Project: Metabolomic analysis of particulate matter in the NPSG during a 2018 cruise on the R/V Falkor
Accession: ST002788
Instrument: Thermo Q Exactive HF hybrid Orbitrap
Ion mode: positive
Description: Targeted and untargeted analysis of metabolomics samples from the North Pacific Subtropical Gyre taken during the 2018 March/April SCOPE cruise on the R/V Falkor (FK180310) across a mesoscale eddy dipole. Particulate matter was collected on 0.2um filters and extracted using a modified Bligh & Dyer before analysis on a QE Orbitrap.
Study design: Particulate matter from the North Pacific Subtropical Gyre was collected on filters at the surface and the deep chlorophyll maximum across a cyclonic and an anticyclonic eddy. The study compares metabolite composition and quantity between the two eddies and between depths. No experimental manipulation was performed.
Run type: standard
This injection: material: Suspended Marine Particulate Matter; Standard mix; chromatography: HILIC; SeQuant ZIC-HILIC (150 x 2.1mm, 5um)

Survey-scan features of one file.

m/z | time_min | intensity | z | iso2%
218.102 | 11.17 | 4.0e4 | - | -
105.111 | 11.18 | 2.2e5 | - | -
95.049 | 11.18 | 8.5e4 | - | -
269.175 | 11.18 | 4.2e4 | - | -
201.123 | 11.20 | 1.2e5 | - | -
271.008 | 11.20 | 1.0e5 | - | -
116.118 | 11.20 | 5.2e4 | - | -
99.532 | 11.20 | 4.6e4 | - | -
306.155 | 11.20 | 4.3e4 | - | -
218.003 | 11.20 | 4.3e4 | - | -
280.176 | 11.20 | 4.0e4 | - | -
229.107 | 11.20 | 3.8e4 | - | -
140.021 | 11.21 | 1.2e5 | - | -
138.066 | 11.21 | 4.9e4 | - | -
398.968 | 11.21 | 4.3e4 | - | -
96.056 | 11.21 | 3.8e4 | - | -
142.048 | 11.23 | 5.0e4 | - | -
123.965 | 11.23 | 5.0e4 | - | -
336.326 | 11.23 | 5.0e4 | - | -
185.154 | 11.23 | 4.0e4 | - | -
134.118 | 11.23 | 3.8e4 | - | -
128.082 | 11.23 | 3.5e4 | - | -
190.956 | 11.24 | 1.1e5 | - | -
240.998 | 11.24 | 9.8e4 | - | -
171.959 | 11.24 | 5.0e4 | - | -
122.689 | 11.24 | 4.6e4 | - | -
152.107 | 11.24 | 4.4e4 | - | -
132.066 | 11.24 | 3.9e4 | - | -
183.032 | 11.24 | 3.9e4 | - | -
147.117 | 11.24 | 3.7e4 | - | -
352.980 | 11.26 | 9.1e4 | - | -
120.033 | 11.26 | 3.9e4 | - | -
131.053 | 11.27 | 1.8e5 | - | -
253.067 | 11.27 | 7.3e4 | - | -
235.128 | 11.27 | 6.9e4 | - | -
212.053 | 11.27 | 6.8e4 | - | -
209.154 | 11.27 | 3.8e4 | - | -
172.133 | 11.27 | 3.6e4 | - | -
216.063 | 11.29 | 9.1e4 | - | -
91.543 | 11.29 | 6.3e4 | - | -
120.081 | 11.29 | 3.6e4 | - | -
162.984 | 11.29 | 3.3e4 | - | -
102.034 | 11.30 | 2.0e5 | - | -
171.076 | 11.30 | 7.3e4 | - | -
144.066 | 11.30 | 4.7e4 | - | -
151.035 | 11.30 | 4.5e4 | - | -
153.074 | 11.30 | 4.5e4 | - | -
107.050 | 11.30 | 3.7e4 | - | -
97.040 | 11.30 | 3.6e4 | - | -
246.156 | 11.33 | 8.0e4 | - | -
225.043 | 11.33 | 7.1e4 | - | -
241.107 | 11.33 | 4.4e4 | - | -
269.125 | 11.33 | 4.3e4 | - | -
502.915 | 11.33 | 4.1e4 | - | -
151.123 | 11.33 | 3.9e4 | - | -
157.170 | 11.35 | 2.1e5 | - | -
246.079 | 11.35 | 8.8e4 | - | -
95.049 | 11.35 | 7.9e4 | - | -
64.016 | 11.35 | 4.2e4 | - | -
169.134 | 11.35 | 3.9e4 | - | -
135.067 | 11.35 | 3.6e4 | - | -
165.064 | 11.36 | 7.7e4 | - | -
143.011 | 11.36 | 6.8e4 | - | -
183.138 | 11.36 | 5.3e4 | - | -
175.071 | 11.38 | 2.6e5 | - | -
202.108 | 11.38 | 6.7e4 | - | -
172.133 | 11.38 | 3.8e4 | - | -
225.148 | 11.38 | 3.6e4 | - | -
70.066 | 11.39 | 1.4e5 | - | -
382.243 | 11.39 | 4.3e4 | - | -
183.036 | 11.39 | 4.2e4 | - | -
239.099 | 11.41 | 1.3e5 | - | -
229.067 | 11.41 | 8.5e4 | - | -
114.055 | 11.41 | 6.8e4 | - | -
137.056 | 11.41 | 4.8e4 | - | -
202.071 | 11.41 | 4.7e4 | - | -
336.326 | 11.41 | 4.0e4 | - | -
292.063 | 11.42 | 1.2e5 | - | -
227.034 | 11.42 | 8.2e4 | - | -
213.054 | 11.42 | 7.0e4 | - | -
168.078 | 11.42 | 6.2e4 | - | -
336.053 | 11.42 | 5.4e4 | - | -
106.038 | 11.42 | 4.2e4 | - | -
85.029 | 11.42 | 4.0e4 | - | -
398.968 | 11.42 | 3.7e4 | - | -
142.086 | 11.42 | 3.5e4 | - | -
76.076 | 11.44 | 1.3e5 | - | -
73.077 | 11.45 | 4.9e4 | - | -
233.038 | 11.47 | 7.0e4 | - | -
454.961 | 11.47 | 5.0e4 | - | -
462.141 | 11.47 | 4.8e4 | - | -
398.041 | 11.47 | 4.6e4 | - | -
178.986 | 11.47 | 3.9e4 | - | -
123.394 | 11.47 | 3.8e4 | - | -
108.081 | 11.47 | 3.6e4 | - | -
207.018 | 11.48 | 3.8e4 | - | -
168.033 | 11.50 | 6.7e4 | - | -
218.150 | 11.50 | 4.7e4 | - | -
328.978 | 11.50 | 4.4e4 | - | -
246.134 | 11.50 | 4.1e4 | - | -
366.212 | 11.50 | 3.8e4 | - | -
298.097 | 11.51 | 6.5e4 | - | -
286.147 | 11.51 | 5.0e4 | - | -
100.087 | 11.51 | 4.0e4 | - | -
259.030 | 11.53 | 2.5e5 | - | -
95.049 | 11.53 | 7.6e4 | - | -
228.232 | 11.53 | 4.4e4 | - | -
83.050 | 11.53 | 4.3e4 | - | -
228.069 | 11.53 | 3.6e4 | - | -
400.148 | 11.54 | 1.6e5 | - | -
169.134 | 11.54 | 4.0e4 | - | -
96.081 | 11.56 | 4.7e4 | - | -
312.068 | 11.56 | 4.1e4 | - | -
220.118 | 11.56 | 3.7e4 | - | -
336.096 | 11.57 | 1.6e5 | - | -
130.933 | 11.57 | 6.6e4 | - | -
245.115 | 11.57 | 4.7e4 | - | -
146.118 | 11.57 | 4.5e4 | - | -
165.128 | 11.57 | 4.4e4 | - | -
336.326 | 11.57 | 4.0e4 | - | -
213.160 | 11.57 | 3.5e4 | - | -
222.149 | 11.57 | 3.4e4 | - | -
243.016 | 11.57 | 3.3e4 | - | -
360.150 | 11.59 | 5.8e4 | - | -
236.113 | 11.59 | 5.0e4 | - | -
341.039 | 11.59 | 4.6e4 | - | -
177.091 | 11.59 | 3.8e4 | - | -
279.001 | 11.59 | 3.8e4 | - | -
302.196 | 11.59 | 3.7e4 | - | -
136.076 | 11.60 | 4.4e4 | - | -
172.116 | 11.60 | 3.8e4 | - | -
382.065 | 11.60 | 3.6e4 | - | -
86.072 | 11.62 | 4.8e4 | - | -
160.097 | 11.62 | 4.2e4 | - | -
85.065 | 11.62 | 4.1e4 | - | -
149.082 | 11.62 | 3.6e4 | - | -
418.159 | 11.63 | 9.1e4 | - | -
95.050 | 11.63 | 8.6e4 | - | -
371.187 | 11.63 | 6.9e4 | - | -
277.199 | 11.63 | 4.5e4 | - | -
152.047 | 11.63 | 3.4e4 | - | -
144.066 | 11.65 | 5.7e4 | - | -
129.066 | 11.65 | 4.3e4 | - | -
162.076 | 11.66 | 1.3e5 | - | -
95.546 | 11.66 | 5.2e4 | - | -
64.016 | 11.66 | 4.7e4 | - | -
163.033 | 11.66 | 4.3e4 | - | -
332.207 | 11.66 | 3.9e4 | - | -
115.095 | 11.66 | 3.4e4 | - | -
238.067 | 11.68 | 8.5e4 | - | -
165.064 | 11.68 | 5.9e4 | - | -
178.123 | 11.68 | 3.9e4 | - | -
88.040 | 11.69 | 1.1e5 | - | -
177.051 | 11.69 | 4.8e4 | - | -
116.035 | 11.69 | 4.7e4 | - | -
74.024 | 11.69 | 4.1e4 | - | -
357.070 | 11.69 | 3.8e4 | - | -
197.041 | 11.71 | 1.4e5 | - | -
241.107 | 11.71 | 5.0e4 | - | -
93.041 | 11.72 | 5.0e4 | - | -
278.047 | 11.72 | 4.9e4 | - | -
73.065 | 11.72 | 3.6e4 | - | -
152.107 | 11.74 | 4.8e4 | - | -
356.077 | 11.74 | 3.8e4 | - | -
306.155 | 11.74 | 3.7e4 | - | -
114.559 | 11.76 | 2.0e5 | - | -
121.068 | 11.76 | 1.0e5 | - | -
130.098 | 11.76 | 4.4e4 | - | -
225.148 | 11.76 | 3.9e4 | - | -
151.035 | 11.76 | 3.9e4 | - | -
167.143 | 11.76 | 3.7e4 | - | -
183.036 | 11.76 | 3.6e4 | - | -
153.074 | 11.77 | 3.9e4 | - | -
377.043 | 11.80 | 6.2e4 | - | -
213.087 | 11.80 | 4.4e4 | - | -
172.133 | 11.80 | 4.3e4 | - | -
408.223 | 11.80 | 3.6e4 | - | -
228.069 | 11.80 | 3.4e4 | - | -
284.988 | 11.82 | 7.3e4 | - | -
264.090 | 11.82 | 7.1e4 | - | -
290.269 | 11.82 | 3.8e4 | - | -
140.034 | 11.83 | 2.0e5 | - | -
288.029 | 11.83 | 1.9e5 | - | -
199.006 | 11.83 | 1.0e5 | - | -
221.113 | 11.83 | 5.2e4 | - | -
311.996 | 11.83 | 5.1e4 | - | -
202.180 | 11.83 | 4.8e4 | - | -
186.160 | 11.83 | 4.3e4 | - | -
142.048 | 11.83 | 4.1e4 | - | -
503.912 | 11.83 | 3.7e4 | - | -
350.181 | 11.83 | 3.7e4 | - | -
172.097 | 11.83 | 3.6e4 | - | -
117.045 | 11.85 | 1.6e5 | - | -
239.051 | 11.85 | 1.5e5 | - | -
247.003 | 11.85 | 1.1e5 | - | -
122.024 | 11.85 | 9.9e4 | - | -
107.061 | 11.85 | 8.7e4 | - | -
272.052 | 11.85 | 5.5e4 | - | -
212.074 | 11.85 | 4.7e4 | - | -
185.056 | 11.85 | 4.5e4 | - | -
